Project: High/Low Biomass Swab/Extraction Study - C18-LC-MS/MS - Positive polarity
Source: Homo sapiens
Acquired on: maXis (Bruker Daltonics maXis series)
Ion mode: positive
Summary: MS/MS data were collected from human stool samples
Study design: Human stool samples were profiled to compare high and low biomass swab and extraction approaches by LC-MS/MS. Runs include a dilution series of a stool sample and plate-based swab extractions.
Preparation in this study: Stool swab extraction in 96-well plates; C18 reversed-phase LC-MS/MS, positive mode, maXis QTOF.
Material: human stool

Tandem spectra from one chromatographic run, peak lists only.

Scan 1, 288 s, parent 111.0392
mass/charge height
79.0172 414
87.0035 896
88.0012 483
88.0216 1000
89.0300 393
91.0847 400
96.0051 435
97.0285 455
99.0127 490
99.0900 462
100.0190 531
105.0124 407
108.0143 593
108.0411 421

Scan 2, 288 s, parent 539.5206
mass/charge height
238.9619 329
275.2269 279
343.0268 279
386.9851 279
395.4823 410
442.4893 478
442.9803 459
475.9893 266
489.0560 288
498.4910 1000
499.1232 266
507.4942 599
509.9886 266
532.0887 257

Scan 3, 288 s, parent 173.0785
mass/charge height
84.0114 347
85.0625 376
88.0162 411
96.0870 468
97.9923 418
112.0538 376
114.0876 369
127.0753 418
130.9686 426
135.0084 369
135.9525 390
146.9603 354
150.0129 354
173.0823 1000

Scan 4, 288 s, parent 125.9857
mass/charge height
80.0536 571
84.9379 728
84.9581 700
85.9616 771
93.9840 114
97.0365 786
109.0748 471
112.0054 457
115.0474 957
115.9619 1000
124.0566 757

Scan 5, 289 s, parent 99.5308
mass/charge height
79.0187 1000
79.0534 355
84.9451 229
87.0043 410
88.0235 102
91.0031 307
96.0109 331
97.0305 717
98.0181 380

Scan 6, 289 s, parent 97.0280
mass/charge height
95.0102 1000

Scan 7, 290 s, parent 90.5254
mass/charge height
79.0170 1000
80.0180 104
84.0113 111
87.0043 114
88.0230 469

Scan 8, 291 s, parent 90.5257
mass/charge height
79.0166 685
79.0293 304
81.8927 190
87.9546 88
88.0236 1000

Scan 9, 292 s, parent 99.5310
mass/charge height
78.0016 276
79.0145 260
80.9902 232
82.0259 205
87.0025 616
88.0012 281
88.0254 1000

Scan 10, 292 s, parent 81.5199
mass/charge height
79.0168 1000
79.5208 898

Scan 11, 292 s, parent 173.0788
mass/charge height
84.9561 130
87.0433 250
97.9926 282
105.0368 157
110.0112 136
114.0913 404
131.9259 125
131.9984 128
137.9675 133
150.0128 125
151.0666 152
154.9399 122
160.9944 207
173.0799 1000

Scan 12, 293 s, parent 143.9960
mass/charge height
84.9568 1000
97.9926 932
98.9910 562
99.0266 123
103.9555 452
104.0082 685
105.0347 589
121.9639 671
125.0950 548
131.9647 835
132.0104 877
133.0564 808
135.9617 877

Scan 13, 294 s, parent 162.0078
mass/charge height
84.9610 467
124.0853 383
139.0672 477
139.9831 421
140.0255 112
143.9955 1000
144.0846 103
150.9738 346
150.9909 467
162.0097 448

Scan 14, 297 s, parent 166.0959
mass/charge height
84.9597 260
87.0414 431
95.0258 423
105.0331 423
111.1150 342
118.9787 309
124.0859 1000
125.9874 708
143.9950 902
149.0768 463
152.9738 342
153.9985 374
162.0076 667
166.0957 927

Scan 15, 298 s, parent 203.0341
mass/charge height
84.9608 570
90.9803 581
101.9510 1000
132.0310 825
142.9770 651
157.0955 547
158.8222 581
159.0578 663
162.0051 709
172.0951 651
178.9964 697
197.9997 721
198.9521 616
201.0299 581

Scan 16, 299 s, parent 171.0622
mass/charge height
90.9670 146
98.0595 208
101.0609 179
102.9686 142
112.0916 233
113.9432 283
116.0025 196
130.0214 225
140.0301 242
143.9939 188
148.0202 137
156.9883 225
159.0627 213
171.0630 1000

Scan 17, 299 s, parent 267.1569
mass/charge height
81.0707 318
118.0911 399
123.0796 289
186.1113 283
192.0304 260
207.1161 266
214.1303 277
223.1017 266
241.1180 289
241.2075 260
247.0038 376
249.2084 353
250.0346 382
267.1536 1000

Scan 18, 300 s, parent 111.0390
mass/charge height
88.0255 604
91.0222 538
96.0265 330
97.0305 1000
98.8802 179
99.0133 575
99.1354 132
99.9407 132
100.0302 613
108.1340 123
108.8526 170
111.0397 613

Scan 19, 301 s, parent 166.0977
mass/charge height
84.9593 529
102.9706 344
105.0326 102
106.0396 261
109.0228 255
118.9612 299
124.0852 561
125.9844 1000
131.0913 312
143.0031 134
143.9967 682
149.0694 363
162.0075 166
163.0213 338

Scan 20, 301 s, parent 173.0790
mass/charge height
87.0414 180
90.9007 156
97.9867 143
112.1211 88
114.0894 415
114.1194 238
130.9662 119
131.9318 357
132.0035 177
137.1001 128
138.0352 149
147.0832 177
149.9325 122
173.0781 1000

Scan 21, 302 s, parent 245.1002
mass/charge height
160.9868 301
161.1130 358
165.9076 406
167.8004 366
172.0944 350
186.1156 415
189.1294 406
203.0306 325
204.0063 423
205.0128 333
220.0948 447
221.0072 415
222.0251 463
245.0983 1000

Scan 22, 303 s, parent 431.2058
mass/charge height
129.0552 197
133.0639 1000
152.0776 200
160.9944 187
184.1400 248
224.9081 184
266.0754 184
273.1232 190
296.8509 168
298.2879 165
351.1085 251
359.9556 178
376.4160 175
395.1511 187

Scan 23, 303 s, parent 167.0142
mass/charge height
84.9605 978
104.0083 265
121.0041 573
124.0830 243
124.0956 618
125.9861 1000
141.9756 470
143.9964 448
144.9642 360
145.0112 640
149.9520 323
150.0932 360
151.0936 368
155.0910 353

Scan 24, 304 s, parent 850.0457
mass/charge height
173.0300 413
317.9297 406
319.9429 455
333.9263 476
337.1055 399
339.9368 420
345.1657 371
403.7258 434
517.7311 448
659.1206 378
699.3777 476
736.8507 510
753.8890 441
808.0023 1000

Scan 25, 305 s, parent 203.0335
mass/charge height
84.9618 526
87.0303 621
90.9803 484
101.9624 547
143.9951 474
144.9881 1000
160.9616 537
165.0866 463
167.0800 621
184.1372 547
185.1179 516
185.9710 694
186.0876 579
197.0022 463

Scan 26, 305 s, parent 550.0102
mass/charge height
319.1930 455
392.7360 512
446.1099 512
493.1931 455
510.0147 455
510.5048 430
511.2014 421
519.0165 1000
519.5081 512
525.9334 471
526.9872 479
527.4864 455
532.0518 512
532.5104 421

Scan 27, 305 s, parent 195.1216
mass/charge height
82.0241 417
82.9432 319
97.9926 288
113.9411 215
114.9727 319
133.1046 245
136.0741 1000
136.9302 239
137.0799 380
153.0402 233
167.0312 399
171.9620 325
173.0745 344
190.9630 258

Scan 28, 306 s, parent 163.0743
mass/charge height
84.9562 338
105.0348 412
123.9458 265
139.9761 456
140.0702 338
143.9176 272
145.0097 331
146.0602 338
163.0780 1000

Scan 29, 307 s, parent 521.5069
mass/charge height
244.1032 606
285.0429 724
298.2328 660
321.0854 638
327.1164 627
362.9225 681
386.9692 638
393.8990 660
431.9381 670
498.4928 1000
498.9912 862
507.5083 660
508.4986 660
509.9927 670

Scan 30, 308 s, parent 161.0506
mass/charge height
84.9616 411
97.9847 355
126.0441 395
131.9749 411
141.9589 363
143.9976 557
147.0342 1000
149.1908 113
150.0420 460
156.0431 492
159.0692 194

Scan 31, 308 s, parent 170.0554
mass/charge height
86.9691 753
92.0473 797
97.9965 637
114.0281 927
125.9816 623
128.0183 637
129.0280 1000
130.0577 811
135.1145 536
148.0371 667
152.0285 594
153.0697 826
155.0092 869
165.0074 667

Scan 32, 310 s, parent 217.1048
mass/charge height
97.9926 91
105.0327 118
109.1059 101
114.0939 82
143.9987 78
145.1126 107
152.9885 88
159.0954 109
170.9831 93
183.1027 152
186.0659 91
193.1231 91
197.1836 124
217.1062 1000

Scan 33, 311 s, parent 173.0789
mass/charge height
87.0452 269
101.0634 229
103.9130 304
110.9762 445
114.0910 251
115.0900 167
119.0633 278
131.9990 203
146.9908 203
150.0138 251
150.0567 203
159.9718 220
167.0390 189
173.0792 1000

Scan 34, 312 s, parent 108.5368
mass/charge height
88.0758 298
98.0162 719
99.0108 1000

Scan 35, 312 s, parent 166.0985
mass/charge height
91.0297 224
100.9900 246
105.0348 197
106.0233 284
123.0951 257
124.0865 317
125.0906 317
125.9921 268
136.9977 240
143.9981 475
151.9967 344
157.0233 208
162.0101 448
166.0980 1000

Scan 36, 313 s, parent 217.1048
mass/charge height
87.0470 130
112.0791 290
119.0437 268
132.1087 216
134.9644 82
154.9400 138
157.9689 182
160.9919 56
175.1102 160
185.0341 316
186.1012 193
198.0445 130
204.0518 201
217.1048 1000

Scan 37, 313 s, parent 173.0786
mass/charge height
111.9781 190
114.0891 327
115.0729 199
128.9895 125
131.9299 168
137.1024 153
142.1817 122
147.0350 156
148.9700 150
151.0471 147
159.0531 162
163.0544 193
163.1763 135
173.0779 1000

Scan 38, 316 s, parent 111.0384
mass/charge height
79.0171 335
79.0517 360
81.8910 31
87.0044 808
88.0240 857
89.0263 106
96.0052 447
97.0110 174
97.0300 1000
98.0163 422
98.0288 255
99.9905 130
100.0383 267
111.0375 422

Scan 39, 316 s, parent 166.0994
mass/charge height
84.9599 248
84.9910 213
95.0452 295
98.9752 236
105.0368 213
106.0643 213
108.0412 213
124.0938 488
125.9884 337
143.0365 225
143.9973 264
145.0180 430
149.0634 267
166.0968 1000

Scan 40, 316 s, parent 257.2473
mass/charge height
95.0840 359
111.0773 328
159.1431 352
163.0723 469
174.1018 320
184.1427 320
198.0433 391
200.1205 398
205.0186 406
216.0509 336
235.0960 453
239.1452 500
254.8934 328
257.2480 1000

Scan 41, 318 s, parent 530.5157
mass/charge height
119.0834 1000
129.0530 653
135.0792 575
160.9914 329
188.0973 353
229.9241 443
324.1353 365
327.1346 335
413.0512 329
415.2113 611
433.1003 329
499.4919 365
511.0397 395
519.0106 635

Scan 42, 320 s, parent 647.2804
mass/charge height
89.9950 105
212.9450 172
326.9367 107
361.0955 128
371.8780 148
388.9116 108
437.1918 1000
437.2441 112
438.1950 440
439.1912 177
500.1740 136
524.1748 108
554.9288 128
574.1021 120

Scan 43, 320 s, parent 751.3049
mass/charge height
196.0740 92
207.0361 87
230.0174 120
255.1122 89
337.1006 132
389.8453 96
409.1046 94
420.0913 96
437.1919 1000
438.1918 130
439.2007 152
462.6758 130
485.7374 89
688.9118 130

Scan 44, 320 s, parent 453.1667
mass/charge height
175.1338 413
177.1074 413
192.0801 405
230.8836 364
311.9984 380
338.9294 488
340.3914 479
342.0220 496
353.1267 446
387.1648 455
418.1661 554
425.2087 545
436.3334 479
453.1716 1000

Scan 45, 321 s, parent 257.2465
mass/charge height
89.0567 369
109.9986 342
113.1318 342
129.0552 356
135.0753 335
169.0492 349
173.1529 349
179.1054 362
198.0696 335
202.1166 349
233.0457 389
245.0882 416
254.0971 537
257.2476 1000

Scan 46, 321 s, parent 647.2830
mass/charge height
228.1217 213
314.0562 262
337.1006 299
413.2288 221
437.1928 1000
438.1939 353
474.9529 209
481.8978 225
491.5607 254
531.5107 266
584.6686 225
586.5210 242
610.0031 213
615.4807 254

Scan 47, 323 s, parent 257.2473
mass/charge height
97.1011 487
107.0843 752
163.0755 885
173.1530 504
215.9848 531
216.0198 478
216.0549 1000
234.0362 531
234.0636 522
237.0693 487
239.0817 690
239.1549 708
247.0570 531
257.2496 682

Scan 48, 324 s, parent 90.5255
mass/charge height
76.4449 39
78.8750 31
79.0179 656
79.1931 66
79.5188 255
85.5233 266
87.5039 201
88.0235 1000
88.5242 270
88.6159 100
90.5257 452

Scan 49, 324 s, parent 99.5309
mass/charge height
79.0168 607
88.0223 1000
90.0119 371

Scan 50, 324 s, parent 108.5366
mass/charge height
81.0690 833
88.0254 1000
97.0305 682
99.0464 303

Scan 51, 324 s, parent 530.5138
mass/charge height
172.0950 615
229.0776 510
312.9473 519
348.0713 567
365.1075 577
372.0275 500
372.0851 606
386.3477 596
388.8880 1000
420.1606 500
511.0075 760
513.4062 510
525.9242 500
530.5119 510

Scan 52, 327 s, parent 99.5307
mass/charge height
82.0673 406
86.9987 496
87.9191 478
88.0224 514
97.0303 1000
98.0024 478

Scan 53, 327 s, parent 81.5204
mass/charge height
78.6315 288
79.0176 1000
79.0322 235

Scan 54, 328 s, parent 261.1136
mass/charge height
84.9579 380
87.0469 704
143.9962 546
163.0365 389
202.0289 509
206.0616 500
215.0652 389
221.1401 630
228.1666 1000
228.8789 435
232.1147 546
238.9432 398
251.9654 380
259.1162 509

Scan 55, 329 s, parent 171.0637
mass/charge height
109.0975 177
127.0796 266
131.9296 310
146.9939 272
150.0420 222
152.9737 355
153.1287 348
159.0451 361
165.0175 361
167.1108 424
171.0612 1000

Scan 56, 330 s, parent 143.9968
mass/charge height
84.9579 844
121.9655 376
122.0192 1000
125.9846 780
132.0126 35
143.9975 596

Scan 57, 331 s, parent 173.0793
mass/charge height
84.9873 120
95.0820 198
114.0895 327
125.9660 147
128.0206 126
128.9852 81
130.1553 108
131.9259 150
133.0587 129
147.0374 111
150.0129 138
155.1091 207
173.0775 1000

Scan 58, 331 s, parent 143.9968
mass/charge height
84.9586 1000
84.9727 360
100.9870 368
101.9464 279
102.0307 485
103.9544 434
117.9810 353
120.9975 360
122.0254 434
124.9684 368
125.9908 323
126.9856 316
127.1022 243
143.9944 640

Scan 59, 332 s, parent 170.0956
mass/charge height
88.9063 138
93.0573 191
125.1129 147
129.0801 50
134.9645 141
148.0300 121
149.1230 53
153.0600 182
153.1288 53
167.0724 124
170.0951 1000

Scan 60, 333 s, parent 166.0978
mass/charge height
84.9600 1000
89.0582 252
109.0873 229
121.0719 190
124.0845 586
125.0684 238
125.9837 443
144.0012 243
149.0623 186
149.0798 581
151.0594 324
162.9986 281
163.0189 181
166.0991 733

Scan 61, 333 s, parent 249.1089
mass/charge height
96.9954 416
135.0823 320
160.0851 384
163.0240 376
170.0590 384
172.0977 504
181.1067 336
186.0145 408
186.9865 360
188.0892 368
207.0677 304
231.1195 320
245.0954 312
249.1119 1000

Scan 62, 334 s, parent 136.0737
mass/charge height
95.0859 180
124.0122 180
126.1022 75
136.0737 1000

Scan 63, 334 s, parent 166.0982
mass/charge height
80.9473 278
84.9588 759
95.0490 225
105.0316 230
124.0898 283
125.9856 712
126.0017 293
131.0686 215
143.9994 408
145.0216 272
149.0743 314
162.0075 236
163.0233 220
166.0995 1000

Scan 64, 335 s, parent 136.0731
mass/charge height
94.0187 225
97.9926 300
98.9890 181
108.0535 189
114.0260 308
126.0486 225
133.0473 194
134.0582 154
136.0727 1000

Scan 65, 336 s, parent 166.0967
mass/charge height
84.9573 245
87.0439 278
95.0820 269
97.9867 171
102.9667 190
108.0039 231
120.0764 245
124.0878 407
125.9853 218
127.0058 218
139.0133 227
143.9967 171
162.0177 306
166.0959 1000

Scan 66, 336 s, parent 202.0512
mass/charge height
83.0465 510
101.9503 764
115.9790 406
143.9946 594
150.0957 462
159.9618 94
160.9818 377
162.0105 557
177.9778 594
179.0005 1000
186.0713 444
191.1444 179
197.9885 462
198.0473 217

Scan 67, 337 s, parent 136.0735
mass/charge height
135.0684 582
136.0012 500
136.0723 1000
136.1056 410

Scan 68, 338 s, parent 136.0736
mass/charge height
80.9473 162
91.0525 194
104.0322 314
109.0728 114
113.0431 206
117.0715 203
121.0063 302
136.0730 1000

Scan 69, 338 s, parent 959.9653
mass/charge height
275.1742 900
357.9931 925
414.8918 750
421.2212 650
487.9883 675
589.1678 788
601.0164 963
750.5031 688
759.5554 663
763.9507 938
801.4209 688
814.4695 763
869.9450 675
957.9781 1000

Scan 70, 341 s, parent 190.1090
mass/charge height
87.0433 1000
112.0727 297
125.0983 318
130.0851 696
131.0823 291
132.0401 88
136.9604 372
149.9374 351
150.1054 263
166.0075 365
166.0588 344
170.0978 128
172.0924 230
190.1052 811

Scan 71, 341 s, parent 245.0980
mass/charge height
83.0827 532
97.9906 500
116.0026 363
146.9940 355
158.0264 460
180.1793 387
186.1117 782
189.0583 387
194.8732 516
200.1119 411
201.1229 379
203.1383 492
221.0486 395
245.0987 1000

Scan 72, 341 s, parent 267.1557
mass/charge height
90.0836 591
95.0859 807
172.1029 731
186.1213 688
187.1142 548
191.0235 709
200.0079 656
203.1411 634
212.0958 495
227.0809 613
228.2328 505
238.9803 742
256.1645 570
267.1577 1000

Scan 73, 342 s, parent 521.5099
mass/charge height
172.0950 626
198.0584 415
211.9945 455
246.0704 488
262.0337 406
316.9803 488
346.1230 504
395.4751 537
432.2813 1000
448.7172 447
493.7495 496
498.9986 528
507.4916 667
510.8732 455

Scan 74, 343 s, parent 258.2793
mass/charge height
95.0858 55
108.0431 51
169.9810 58
177.0915 64
199.1680 55
201.1707 62
216.0841 71
229.1799 53
230.1290 55
235.0287 52
238.2216 68
239.2015 57
240.2673 55
258.2791 1000

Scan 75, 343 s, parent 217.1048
mass/charge height
97.9906 138
105.0368 203
113.9623 158
122.0802 193
133.0770 257
145.0719 122
158.0846 366
159.0828 190
160.0497 164
174.9917 141
175.1127 199
180.0085 125
201.1172 232
217.1045 1000

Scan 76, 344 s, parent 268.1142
mass/charge height
85.0991 341
98.9870 363
133.0977 363
149.1010 474
151.1473 370
157.1229 422
168.9096 526
172.0976 444
186.1101 1000
196.1130 355
216.9295 407
230.9561 437
252.0980 348
268.1153 333

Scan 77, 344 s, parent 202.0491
mass/charge height
101.9578 367
107.0452 261
115.9447 346
116.9703 255
142.0584 245
143.9981 537
146.0241 410
161.1079 271
162.0053 298
162.9655 362
165.0891 287
174.1406 261
182.0335 282
202.0492 1000

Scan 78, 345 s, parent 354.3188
mass/charge height
105.0714 700
155.1131 712
174.1012 638
213.0117 688
216.0489 837
296.2002 612
310.7038 1000
313.0879 663
313.1758 650
314.2992 663
330.1294 625
331.2973 712
331.3407 675
352.2604 987

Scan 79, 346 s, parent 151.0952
mass/charge height
89.0581 924
110.0132 1000
110.0737 667
110.9746 818
128.0150 636
133.0655 727
133.9661 878
146.0313 439

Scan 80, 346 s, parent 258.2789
mass/charge height
103.0736 34
141.1594 36
145.1103 41
175.0865 43
194.8982 36
203.1100 36
216.0565 32
221.0457 37
235.1508 36
236.9775 40
240.1516 35
240.2671 41
241.2718 40
258.2797 1000

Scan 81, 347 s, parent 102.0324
mass/charge height
79.0173 1000
79.9842 36
80.0145 146
88.0232 680
89.0244 250
90.0195 124
91.0316 151
97.0267 151
100.0325 138

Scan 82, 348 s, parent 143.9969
mass/charge height
84.9587 1000
86.1072 109
101.0750 500
101.9484 436
104.0103 364
109.0105 555
115.9576 473
121.9675 691
122.0166 473
124.0388 491
125.0284 591
126.0085 455
131.9618 518
143.9964 591

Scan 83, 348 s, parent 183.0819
mass/charge height
95.9603 284
101.9496 309
105.0287 395
107.0735 506
119.0329 340
125.0684 364
141.9596 759
142.9581 309
144.0083 290
151.0496 327
159.9677 1000
162.0152 327
168.0993 358
183.0784 290

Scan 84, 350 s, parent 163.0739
mass/charge height
85.9615 583
105.0327 542
122.0166 1000
125.9884 472
139.9790 667
143.9964 431
144.0799 708

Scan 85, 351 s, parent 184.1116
mass/charge height
94.0611 217
97.9651 304
99.0405 281
101.9513 263
105.0307 263
134.0743 272
143.9606 226
143.9961 258
162.0079 263
165.0764 258
167.0672 230
172.1003 253
181.1013 304
184.1086 1000

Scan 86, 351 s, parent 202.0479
mass/charge height
87.0322 542
103.0918 483
119.9588 568
121.1003 305
142.9699 381
143.9964 365
161.0953 432
162.0000 339
163.1433 373
175.9689 305
179.1134 517
180.1020 347
184.0051 441
202.0458 1000

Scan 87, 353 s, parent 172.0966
mass/charge height
87.0767 188
101.9885 797
103.0756 688
114.0918 703
121.9134 578
122.0232 656
131.9419 1000
131.9990 437
137.9885 875
141.9993 1000
151.0789 922
154.9721 125
157.0980 703

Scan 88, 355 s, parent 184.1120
mass/charge height
76.0109 309
100.1158 348
116.0090 388
137.9675 320
141.9619 348
143.9990 365
144.9930 354
149.9739 348
154.1096 292
159.9769 326
160.9995 405
162.0093 421
165.0509 275
184.1134 1000

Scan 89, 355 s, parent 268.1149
mass/charge height
81.0726 394
98.9844 1000
155.0454 606
172.0939 641
173.0981 306
186.1115 494
203.0250 271
207.0676 376
224.1633 424
234.1427 318
249.1615 318
251.1335 323
251.2025 282
268.1169 641

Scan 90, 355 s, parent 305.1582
mass/charge height
111.1171 461
145.0887 518
186.0090 371
201.1229 301
206.0304 336
221.0959 308
248.0862 266
265.2102 301
274.9796 490
275.1642 322
284.1476 364
289.9920 406
303.1423 280
305.1543 1000

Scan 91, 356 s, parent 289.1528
mass/charge height
109.0250 407
169.0415 500
173.0563 407
174.0935 463
178.1595 491
199.1681 352
227.0930 472
235.0868 491
246.2234 472
247.9861 519
253.2138 481
260.0454 343
271.2293 380
289.1566 1000
